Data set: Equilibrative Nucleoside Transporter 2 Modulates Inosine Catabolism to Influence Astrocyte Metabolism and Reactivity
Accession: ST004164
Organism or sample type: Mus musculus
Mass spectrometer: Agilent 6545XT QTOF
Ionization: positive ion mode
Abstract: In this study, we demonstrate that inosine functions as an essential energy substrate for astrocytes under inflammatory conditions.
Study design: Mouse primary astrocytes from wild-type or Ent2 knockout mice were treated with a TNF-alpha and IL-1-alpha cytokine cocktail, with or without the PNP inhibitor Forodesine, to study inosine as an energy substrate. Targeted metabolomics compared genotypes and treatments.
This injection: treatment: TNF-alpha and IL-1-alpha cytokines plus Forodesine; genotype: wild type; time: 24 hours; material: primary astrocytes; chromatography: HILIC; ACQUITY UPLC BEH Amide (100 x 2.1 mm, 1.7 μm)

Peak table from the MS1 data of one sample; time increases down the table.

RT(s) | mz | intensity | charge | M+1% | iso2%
227 | 1030.983 | 5.1e2 | - | - | -
227 | 948.980 | 1.4e3 | - | - | -
227 | 964.954 | 1.1e3 | - | - | -
227 | 941.996 | 6.2e2 | - | - | -
227 | 1046.957 | 5.7e2 | - | - | -
228 | 882.952 | 1.2e3 | - | - | -
228 | 898.926 | 1.1e3 | - | - | -
228 | 816.924 | 1.0e3 | - | - | -
228 | 890.939 | 9.1e2 | - | - | -
228 | 374.963 | 9.0e2 | - | - | -
228 | 204.968 | 5.8e2 | - | - | -
228 | 734.920 | 1.3e3 | - | - | -
228 | 750.894 | 1.0e3 | - | - | -
228 | 660.905 | 1.0e3 | - | - | -
228 | 676.879 | 9.3e2 | - | - | -
228 | 390.936 | 8.8e2 | - | - | -
228 | 742.908 | 8.6e2 | - | - | -
228 | 824.910 | 8.2e2 | - | - | -
228 | 758.882 | 7.5e2 | - | - | -
228 | 832.897 | 6.3e2 | - | - | -
228 | 914.900 | 5.7e2 | - | - | -
229 | 496.899 | 1.2e3 | - | - | -
229 | 586.889 | 1.2e3 | - | - | -
229 | 398.923 | 1.1e3 | - | - | -
229 | 578.903 | 1.1e3 | - | - | -
229 | 414.896 | 9.6e2 | - | - | -
229 | 594.876 | 8.4e2 | - | - | -
229 | 668.892 | 8.3e2 | - | - | -
229 | 692.853 | 6.9e2 | - | - | -
229 | 220.941 | 6.4e2 | - | - | -
229 | 430.928 | 6.1e2 | - | - | -
229 | 766.869 | 5.7e2 | - | - | -
229 | 326.905 | 5.7e2 | - | - | -
229 | 774.856 | 5.6e2 | - | - | -
229 | 84.964 | 5.3e2 | - | - | -
229 | 512.931 | 5.3e2 | - | - | -
229 | 684.864 | 5.1e2 | - | - | -
229 | 708.826 | 5.0e2 | - | - | -
229 | 856.857 | 4.9e2 | - | - | -
229 | 618.836 | 4.0e2 | - | - | -
229 | 348.925 | 3.9e2 | - | - | -
229 | 234.917 | 1.2e3 | - | - | -
229 | 504.886 | 7.7e2 | - | - | -
229 | 446.902 | 7.2e2 | - | - | -
229 | 602.864 | 6.9e2 | - | - | -
229 | 406.909 | 6.9e2 | - | - | -
229 | 528.904 | 6.6e2 | - | - | -
229 | 610.849 | 6.0e2 | - | - | -
229 | 318.918 | 5.5e2 | - | - | -
229 | 626.823 | 5.3e2 | - | - | -
229 | 544.879 | 4.7e2 | - | - | -
229 | 790.829 | 3.6e2 | - | - | -
229 | 250.948 | 3.0e2 | - | - | -
230 | 340.881 | 9.7e2 | - | - | -
230 | 430.871 | 9.2e2 | - | - | -
230 | 528.847 | 7.6e2 | - | - | -
230 | 266.922 | 7.1e2 | - | - | -
230 | 520.860 | 4.6e2 | - | - | -
230 | 422.884 | 4.3e2 | - | - | -
230 | 274.910 | 4.2e2 | - | - | -
230 | 364.899 | 4.0e2 | - | - | -
230 | 446.845 | 7.8e2 | - | - | -
230 | 250.891 | 7.5e2 | - | - | -
230 | 282.896 | 6.8e2 | - | - | -
230 | 96.928 | 6.2e2 | - | - | -
230 | 462.875 | 5.9e2 | - | - | -
230 | 470.863 | 4.8e2 | - | - | -
230 | 544.821 | 4.8e2 | - | - | -
230 | 536.834 | 4.1e2 | - | - | -
230 | 634.811 | 3.2e2 | - | - | -
230 | 552.866 | 3.0e2 | - | - | -
231 | 146.926 | 1.4e3 | - | - | -
231 | 375.098 | 5.9e2 | - | - | -
231 | 486.837 | 5.4e2 | - | - | -
231 | 356.854 | 4.6e2 | - | - | -
231 | 298.871 | 4.4e2 | - | - | -
231 | 454.832 | 3.6e2 | - | - | -
231 | 364.842 | 1.2e3 | - | - | -
231 | 290.883 | 6.8e2 | - | - | -
231 | 388.860 | 5.3e2 | - | - | -
231 | 470.806 | 4.3e2 | - | - | -
231 | 486.780 | 3.6e2 | - | - | -
231 | 502.811 | 3.5e2 | - | - | -
231 | 366.841 | 3.3e2 | - | - | -
232 | 462.818 | 4.1e2 | - | - | -
232 | 412.821 | 3.1e2 | - | - | -
232 | 478.792 | 3.1e2 | - | - | -
232 | 568.783 | 3.0e2 | - | - | -
233 | 372.830 | 6.3e2 | - | - | -
233 | 428.795 | 5.6e2 | - | - | -
233 | 404.834 | 5.6e2 | - | - | -
233 | 420.808 | 4.2e2 | - | - | -
233 | 306.857 | 1.0e3 | - | - | -
233 | 388.803 | 1.0e3 | - | - | -
233 | 380.816 | 6.9e2 | - | - | -
233 | 502.753 | 2.9e2 | - | - | -
234 | 266.865 | 1.4e3 | - | - | -
234 | 494.766 | 2.9e2 | - | - | -
235 | 322.831 | 1.3e3 | - | - | -
235 | 444.769 | 5.5e2 | - | - | -
